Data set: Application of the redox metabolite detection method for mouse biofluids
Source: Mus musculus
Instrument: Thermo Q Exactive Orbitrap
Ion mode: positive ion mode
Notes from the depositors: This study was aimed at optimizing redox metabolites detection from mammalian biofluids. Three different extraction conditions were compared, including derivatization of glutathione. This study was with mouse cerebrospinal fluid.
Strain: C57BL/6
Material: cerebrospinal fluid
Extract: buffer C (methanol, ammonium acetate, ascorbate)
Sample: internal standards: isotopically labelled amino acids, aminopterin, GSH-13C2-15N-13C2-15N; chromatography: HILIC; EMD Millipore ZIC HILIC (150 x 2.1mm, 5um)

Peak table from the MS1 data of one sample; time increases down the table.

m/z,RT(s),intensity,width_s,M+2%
184.920,939,1.4e4,21,-
232.042,941,1.6e4,38,-
202.144,941,1.5e4,26,-
100.039,941,1.4e4,9,-
376.900,942,2.2e4,17,-
396.915,942,1.8e4,113,-
196.126,942,1.5e4,32,-
143.081,942,1.5e4,9,-
166.097,944,1.7e4,18,-
340.267,944,1.5e4,33,-
186.912,944,1.5e4,30,-
124.097,945,1.5e4,54,-
98.984,947,3.6e4,21,-
214.032,948,2.1e4,130,-
116.002,948,2.1e4,113,-
620.435,948,1.9e4,15,-
284.222,950,1.8e4,14,-
125.060,950,1.8e4,181,-
448.349,950,1.7e4,30,-
133.101,952,2.2e4,124,-
211.952,952,1.7e4,14,-
154.948,952,1.6e4,36,-
187.945,952,1.5e4,11,-
136.076,953,2.0e4,172,-
107.086,953,1.4e4,6,-
179.128,955,1.9e4,60,-
136.112,955,1.6e4,39,-
312.899,955,1.6e4,24,-
111.080,955,1.6e4,17,-
557.246,956,2.1e4,26,-
217.180,956,1.7e4,12,-
283.225,956,1.6e4,29,-
299.956,956,1.5e4,15,-
405.299,958,2.5e4,128,-
129.127,958,2.2e4,29,-
212.986,958,2.0e4,97,-
489.397,958,1.8e4,33,-
121.040,958,1.7e4,57,-
173.081,958,1.6e4,30,-
137.132,958,1.6e4,39,-
96.081,958,1.4e4,21,-
400.856,959,1.9e4,18,-
175.131,959,1.6e4,35,-
180.964,959,1.5e4,17,-
144.043,959,1.5e4,24,-
202.917,959,1.4e4,30,-
140.118,959,1.4e4,15,-
159.100,961,1.7e4,26,-
137.071,962,1.9e4,65,-
212.164,962,1.8e4,72,-
390.877,962,1.8e4,65,-
221.003,964,5.7e4,12,-
278.268,964,2.1e4,89,-
227.200,964,1.9e4,92,-
337.940,964,1.8e4,29,-
114.055,964,1.6e4,12,-
191.128,965,2.1e4,17,-
240.142,965,1.6e4,20,-
173.165,965,1.5e4,30,-
227.128,965,1.4e4,27,-
177.112,967,2.3e4,138,-
181.159,968,1.9e4,103,-
98.984,970,3.7e4,20,-
229.143,970,1.7e4,21,-
193.159,971,1.7e4,164,-
256.933,971,1.6e4,15,-
155.982,971,1.5e4,11,-
213.148,971,1.5e4,71,-
125.038,973,2.7e4,33,-
116.071,973,1.9e4,59,-
157.028,973,1.8e4,51,-
194.154,973,1.7e4,33,-
235.154,973,1.5e4,12,-
240.096,973,1.5e4,30,-
196.126,973,1.4e4,23,-
164.107,973,1.4e4,50,-
126.066,974,1.6e4,18,-
340.267,976,1.8e4,24,-
211.952,976,1.8e4,54,-
127.050,976,1.6e4,50,-
137.025,976,1.5e4,60,-
225.196,977,2.5e4,53,-
275.978,977,2.2e4,38,-
376.937,977,1.7e4,36,-
116.002,977,1.7e4,72,-
277.957,979,1.8e4,18,-
154.050,979,1.4e4,21,-
125.037,980,2.4e4,27,-
239.127,980,2.4e4,164,-
759.220,982,3.1e4,26,-
118.050,982,2.2e4,152,-
223.169,982,1.9e4,15,-
221.003,983,8.5e4,8,-
180.087,983,4.5e4,15,-
101.071,983,4.1e4,6,-
176.055,983,3.8e4,14,-
112.039,983,2.9e4,116,-
139.087,983,2.3e4,50,-
438.378,983,2.0e4,14,-
297.925,983,1.9e4,68,-
576.409,983,1.9e4,17,-
304.936,983,1.8e4,48,-
126.091,983,1.7e4,128,-
107.086,983,1.6e4,18,-
448.289,983,1.4e4,14,-
140.107,985,2.2e4,100,-
535.264,985,1.9e4,35,-
182.009,985,1.6e4,39,-
155.982,985,1.5e4,11,-
227.164,985,1.4e4,21,-
98.984,986,3.1e4,18,-
288.195,986,2.4e4,189,-
359.922,986,1.7e4,35,-
152.071,986,1.6e4,33,-
220.199,988,1.8e4,65,-
297.082,988,1.8e4,32,-
373.945,988,1.5e4,9,-
109.065,988,1.5e4,36,-
760.218,989,2.3e4,211,-
340.882,989,2.2e4,38,-
316.188,989,1.9e4,36,-
129.127,989,1.6e4,21,-
211.200,991,1.6e4,36,-
166.144,991,1.4e4,15,-
204.123,991,1.4e4,12,-
335.906,992,2.0e4,91,-
116.016,992,1.7e4,44,-
305.251,992,1.6e4,48,-
108.081,992,1.4e4,27,-
115.075,994,2.7e4,175,-
250.086,994,2.1e4,47,-
177.112,994,2.1e4,69,-
235.154,994,1.7e4,11,-
124.076,994,1.6e4,36,-
149.096,995,1.9e4,50,-
112.076,995,1.8e4,15,-
167.143,995,1.8e4,23,-
154.123,995,1.5e4,24,-
177.039,997,8.2e4,6,-
185.127,997,8.0e4,8,-
221.003,997,7.8e4,9,-
185.092,997,7.3e4,8,-
175.119,997,5.5e4,6,-
129.066,997,5.1e4,8,-
332.331,997,4.2e4,9,-
165.087,997,4.0e4,12,-
118.086,997,4.0e4,12,-
183.149,997,3.6e4,12,-
141.066,997,2.7e4,32,-
125.107,997,2.7e4,24,-
155.081,997,2.7e4,53,-
156.150,997,2.1e4,18,-
532.384,997,2.0e4,27,-
166.097,997,1.8e4,17,-
149.071,997,1.6e4,11,-
214.091,998,3.6e4,95,-
185.165,998,2.9e4,53,-
195.138,998,2.2e4,202,-
252.159,998,2.1e4,151,-
150.091,998,1.8e4,20,-
250.051,998,1.8e4,57,-
244.190,998,1.7e4,23,-
161.092,998,1.5e4,11,-
98.984,1000,2.9e4,15,-
360.864,1000,2.0e4,44,-
293.174,1000,2.0e4,30,-
327.077,1000,2.0e4,53,-
179.128,1000,1.8e4,14,-
297.947,1000,1.8e4,32,-
413.883,1001,2.6e4,42,-
198.112,1001,1.5e4,17,-
305.268,1001,1.4e4,9,-
163.112,1003,2.7e4,63,-
155.070,1003,2.0e4,100,-
116.016,1003,1.8e4,59,-
234.134,1003,1.4e4,23,-
178.903,1004,1.6e4,45,-
172.141,1004,1.5e4,27,-
452.880,1006,3.7e4,201,-
550.217,1006,2.3e4,47,-
137.025,1006,2.0e4,38,-
353.918,1006,1.8e4,17,-
175.096,1006,1.5e4,15,-
202.933,1006,1.5e4,17,-
125.038,1007,2.0e4,20,-
375.937,1009,7.8e4,219,-
412.850,1009,2.4e4,167,-
200.201,1009,1.8e4,97,-
195.974,1010,2.5e4,32,-
322.295,1010,2.1e4,17,-
91.054,1010,1.8e4,8,-
202.144,1010,1.7e4,26,-
166.086,1010,1.7e4,8,-
166.064,1012,1.7e4,84,-
121.086,1012,1.6e4,56,-
255.231,1013,1.8e4,24,-
173.165,1013,1.6e4,18,-
344.891,1013,1.4e4,12,-
260.912,1015,1.9e4,66,-
125.037,1015,1.9e4,12,-
133.065,1015,1.7e4,62,-
298.959,1015,1.4e4,24,-
221.074,1016,1.9e4,71,-
380.241,1016,1.5e4,14,-
150.091,1016,1.4e4,21,-
453.902,1018,2.7e4,84,-
154.086,1018,2.4e4,190,-
107.085,1018,2.0e4,74,-
453.874,1018,1.9e4,11,-
250.891,1018,1.7e4,32,-
284.221,1018,1.5e4,21,-
154.948,1018,1.5e4,42,-
131.107,1018,1.5e4,23,-
131.162,1019,1.8e4,59,-
137.060,1019,1.8e4,83,-
274.959,1019,1.6e4,35,-
260.997,1019,1.6e4,12,-
161.093,1019,1.5e4,15,-
346.982,1021,4.8e4,170,-
335.944,1021,2.3e4,130,-
376.900,1021,2.2e4,51,-
334.960,1021,1.9e4,149,-
305.251,1021,1.8e4,9,-
374.856,1021,1.5e4,11,-
304.899,1021,1.4e4,20,-
378.900,1022,5.8e4,104,-
300.897,1022,1.7e4,29,-
262.165,1022,1.6e4,12,-
108.081,1022,1.4e4,6,-
144.043,1024,2.3e4,167,-
91.054,1024,1.6e4,17,-
176.119,1024,1.4e4,18,-
212.164,1025,2.0e4,44,-
181.086,1025,1.5e4,14,-
125.038,1027,2.7e4,15,-
116.107,1027,2.5e4,146,-
170.117,1027,2.1e4,234,-
180.087,1028,4.5e4,9,-
221.003,1028,4.1e4,8,-
183.149,1028,3.4e4,32,-
143.081,1028,3.1e4,12,-
169.133,1028,2.9e4,154,-
576.409,1028,2.2e4,35,-
166.071,1028,2.2e4,32,-
199.133,1028,1.8e4,42,-
150.128,1028,1.5e4,24,-
142.086,1030,2.7e4,234,-
337.940,1030,2.3e4,75,-
175.119,1030,1.9e4,29,-
698.253,1030,1.7e4,8,-
173.165,1030,1.4e4,6,-
166.107,1031,1.8e4,60,-
124.097,1031,1.8e4,15,-
235.154,1031,1.8e4,15,-
314.146,1031,1.8e4,51,-
197.117,1031,1.7e4,78,-
240.096,1033,1.7e4,21,-
166.046,1033,1.6e4,29,-
179.128,1033,1.6e4,29,-
167.143,1033,1.5e4,26,-
74.098,1033,1.5e4,18,-
155.047,1034,1.6e4,17,-
220.199,1034,1.5e4,15,-
185.092,1036,6.9e4,14,-
203.102,1036,5.2e4,6,-
177.039,1036,4.7e4,8,-
101.071,1036,4.6e4,8,-
245.113,1036,3.6e4,11,-
203.183,1036,3.3e4,23,-
127.087,1036,2.8e4,20,-
204.087,1036,2.3e4,14,-
370.981,1036,2.2e4,149,-
164.107,1036,1.8e4,18,-
145.170,1036,1.6e4,12,-
143.118,1036,1.6e4,18,-
179.990,1038,3.7e4,143,-
155.118,1038,2.9e4,136,-
158.118,1038,2.2e4,56,-
217.180,1038,2.1e4,140,-
182.009,1038,2.0e4,81,-
256.933,1038,2.0e4,72,-
832.238,1038,2.0e4,50,-
132.066,1038,1.9e4,12,-
175.131,1038,1.8e4,18,-
230.175,1038,1.8e4,35,-
178.903,1038,1.7e4,14,-
535.264,1038,1.6e4,33,-
180.102,1038,1.5e4,29,-
238.180,1038,1.5e4,36,-
371.100,1038,1.4e4,20,-
251.978,1039,4.0e4,146,-
298.922,1039,2.1e4,59,-
154.050,1039,2.0e4,36,-
155.081,1039,1.9e4,91,-
207.174,1039,1.8e4,20,-
211.200,1039,1.8e4,83,-
204.123,1039,1.7e4,24,-
140.107,1039,1.5e4,9,-
280.162,1041,2.8e4,50,-
118.068,1041,2.8e4,256,-
125.037,1041,2.0e4,20,-
116.071,1041,1.9e4,15,-
131.162,1041,1.8e4,35,-
304.936,1041,1.7e4,36,-
131.107,1041,1.6e4,17,-
338.908,1041,1.5e4,21,-
284.920,1041,1.4e4,32,-
686.199,1042,2.9e4,83,-
187.096,1042,2.4e4,92,-
359.922,1042,1.8e4,47,-
121.040,1042,1.7e4,45,-
250.050,1042,1.5e4,14,-
125.107,1044,1.9e4,47,-
557.246,1044,1.8e4,39,-
317.149,1044,1.7e4,23,-
165.087,1045,4.8e4,11,-
125.037,1045,1.9e4,21,-
156.077,1045,1.7e4,17,-
353.120,1045,1.5e4,18,-
250.086,1045,1.5e4,36,-
352.910,1047,1.8e4,110,-
159.157,1047,1.8e4,59,-
156.102,1047,1.7e4,29,-
126.066,1047,1.7e4,17,-
211.096,1047,1.5e4,12,-
166.086,1047,1.4e4,11,-
98.984,1048,3.2e4,32,-
305.251,1048,1.6e4,24,-
360.864,1048,1.5e4,26,-
275.978,1050,2.4e4,127,-
114.111,1050,1.6e4,9,-
257.967,1051,8.2e4,223,-
214.032,1051,2.0e4,14,-
392.287,1051,1.9e4,66,-
165.091,1051,1.8e4,59,-
415.916,1051,1.7e4,9,-
372.065,1051,1.7e4,23,-
329.955,1051,1.7e4,30,-
326.146,1051,1.6e4,62,-
277.179,1051,1.5e4,14,-
375.902,1053,3.6e4,103,-
275.943,1053,1.8e4,12,-
183.174,1053,1.6e4,20,-
173.165,1053,1.6e4,12,-
298.959,1054,1.7e4,45,-
375.925,1056,2.6e4,196,-
180.087,1057,2.9e4,23,-
237.196,1057,2.7e4,103,-
114.066,1057,2.7e4,12,-
198.112,1057,2.2e4,104,-
247.226,1057,1.7e4,56,-
166.097,1057,1.7e4,21,-
199.133,1057,1.7e4,44,-
153.066,1057,1.6e4,23,-
116.071,1057,1.6e4,11,-
256.983,1059,5.9e4,187,-
185.127,1059,2.6e4,18,-
352.971,1059,2.6e4,81,-
164.107,1059,1.7e4,21,-
240.142,1059,1.7e4,80,-
116.002,1059,1.6e4,36,-
316.188,1059,1.6e4,23,-
244.190,1059,1.5e4,57,-
227.128,1059,1.5e4,38,-
222.112,1059,1.4e4,9,-
125.037,1060,2.2e4,33,-
140.107,1060,1.8e4,69,-
165.091,1060,1.8e4,18,-
159.100,1060,1.7e4,18,-
293.174,1060,1.7e4,15,-
167.143,1060,1.6e4,33,-
352.921,1062,4.9e4,154,-
335.907,1062,2.3e4,100,-
832.238,1062,2.1e4,30,-
152.107,1062,1.8e4,11,-
353.934,1062,1.8e4,32,-
96.081,1062,1.6e4,41,-
165.127,1062,1.4e4,15,-
91.054,1062,1.4e4,18,-
311.944,1063,7.3e4,134,-
100.024,1063,3.4e4,63,-
121.086,1063,2.1e4,92,-
416.871,1063,1.6e4,26,-
174.112,1063,1.6e4,18,-
173.081,1063,1.5e4,44,-
155.047,1063,1.5e4,11,-
222.965,1065,2.2e4,30,-
199.997,1065,2.1e4,26,-
240.096,1065,1.4e4,11,-
163.071,1066,4.5e4,33,-
332.005,1066,2.7e4,44,-
183.138,1066,2.5e4,158,-
403.305,1066,2.1e4,23,-
124.076,1066,1.6e4,15,-
199.980,1066,1.5e4,15,-
181.939,1068,4.2e4,39,-
400.882,1068,3.3e4,87,-
223.169,1068,2.2e4,29,-
298.922,1068,2.0e4,11,-
99.055,1068,1.7e4,15,-
